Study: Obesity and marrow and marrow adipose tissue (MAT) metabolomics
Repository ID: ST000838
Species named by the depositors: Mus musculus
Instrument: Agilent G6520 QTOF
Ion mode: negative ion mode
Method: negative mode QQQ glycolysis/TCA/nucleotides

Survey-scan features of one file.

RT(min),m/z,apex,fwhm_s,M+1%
20.23,620.025,4.0e3,9,27
20.23,513.301,3.4e3,149,-
20.23,199.807,1.7e3,34,-
20.23,471.263,1.7e3,75,-
20.23,532.317,1.6e3,172,-
20.25,742.073,6.7e3,10,28
20.25,331.106,1.7e3,59,-
20.27,446.242,1.9e3,131,-
20.28,504.299,2.3e3,167,-
20.30,377.998,2.1e3,9,-
20.30,411.083,1.7e3,11,-
20.32,197.042,5.7e4,10,-
20.32,191.022,3.0e4,11,7
20.32,301.017,1.5e4,8,10
20.32,294.997,8.4e3,9,11
20.32,378.995,7.5e3,10,15
20.32,116.027,6.7e3,10,-
20.32,300.020,4.5e3,8,-
20.32,372.975,4.0e3,11,23
20.32,417.101,3.2e3,10,-
20.32,294.001,1.7e3,11,-
20.35,111.011,3.6e3,12,-
20.35,196.039,1.8e3,10,-
20.46,196.980,4.7e3,8,-
20.51,517.286,1.8e3,48,-
20.53,198.960,1.7e3,13,-
20.73,209.937,3.9e3,297,-
20.75,257.822,1.7e3,144,-
21.08,407.285,3.7e3,220,-
21.08,515.289,2.4e3,75,-
21.11,339.038,2.1e3,83,-
21.13,255.826,1.8e3,81,-
21.14,346.881,2.1e3,198,21
21.24,433.300,4.1e3,217,-
21.38,426.026,5.3e3,11,15
21.41,290.910,2.1e3,382,-
21.61,276.935,1.7e3,34,-
21.64,289.913,2.4e3,258,-
21.71,490.284,1.7e3,29,-
21.81,343.999,1.7e3,89,-
21.82,345.012,4.6e3,9,-
21.87,365.891,1.7e3,9,-
21.91,276.934,1.6e3,20,-
21.96,808.124,9.4e3,10,36
21.96,403.559,4.4e3,10,33
22.04,504.301,2.0e3,66,-
22.22,442.020,3.7e3,12,-
22.22,211.934,1.7e3,197,-
22.27,477.266,1.6e3,12,26
22.52,515.288,1.7e3,112,-
22.97,339.034,1.8e3,17,-
23.02,136.938,1.6e3,178,-
23.15,259.924,2.5e3,325,-
23.30,339.036,1.8e3,127,-
23.37,504.302,1.7e3,105,-
23.52,313.911,2.1e3,282,-
23.75,505.994,2.6e3,12,17
24.10,365.893,2.1e3,139,-
24.18,314.909,3.7e3,462,-
24.33,370.873,3.1e3,428,-
24.44,249.034,2.7e3,14,-
24.54,521.987,2.5e3,15,17
24.56,521.990,2.0e3,15,21
24.56,293.894,1.8e3,424,-
24.61,365.893,2.1e3,175,-
24.76,257.928,3.0e3,569,-
24.76,488.287,1.6e3,57,-
24.84,290.911,1.7e3,62,-
25.01,311.911,3.2e3,651,-
25.02,313.911,2.4e3,199,-
25.02,198.957,2.0e3,285,-
25.07,289.912,2.0e3,130,-
25.11,292.895,7.0e3,842,-
25.17,442.872,1.8e3,310,-
25.19,474.847,2.3e3,195,-
25.19,198.957,1.9e3,61,-
25.21,397.869,2.1e3,207,-
25.21,395.872,1.7e3,218,-
25.49,440.877,2.0e3,168,-
25.51,335.906,3.4e3,250,-
25.59,338.900,2.6e3,265,-
25.84,249.038,2.4e3,8,-
25.87,258.924,1.0e4,750,-
25.87,290.909,1.7e3,82,-
25.94,336.902,1.3e4,409,-
26.02,440.876,1.7e3,61,-
26.07,259.924,2.6e3,105,-
26.09,337.902,3.4e3,293,-
26.23,396.869,5.8e3,287,-
26.45,276.935,1.9e3,265,-
26.47,332.920,2.3e3,432,-
26.48,249.037,2.9e3,11,-
26.53,260.922,1.8e3,235,-
26.57,155.949,2.1e3,203,-
26.65,198.958,1.9e3,103,-
26.68,173.960,4.6e3,352,-
26.70,172.960,3.7e4,532,-
26.78,154.949,1.5e4,472,-
26.85,136.938,2.1e3,274,-
26.91,504.300,2.7e3,19,-
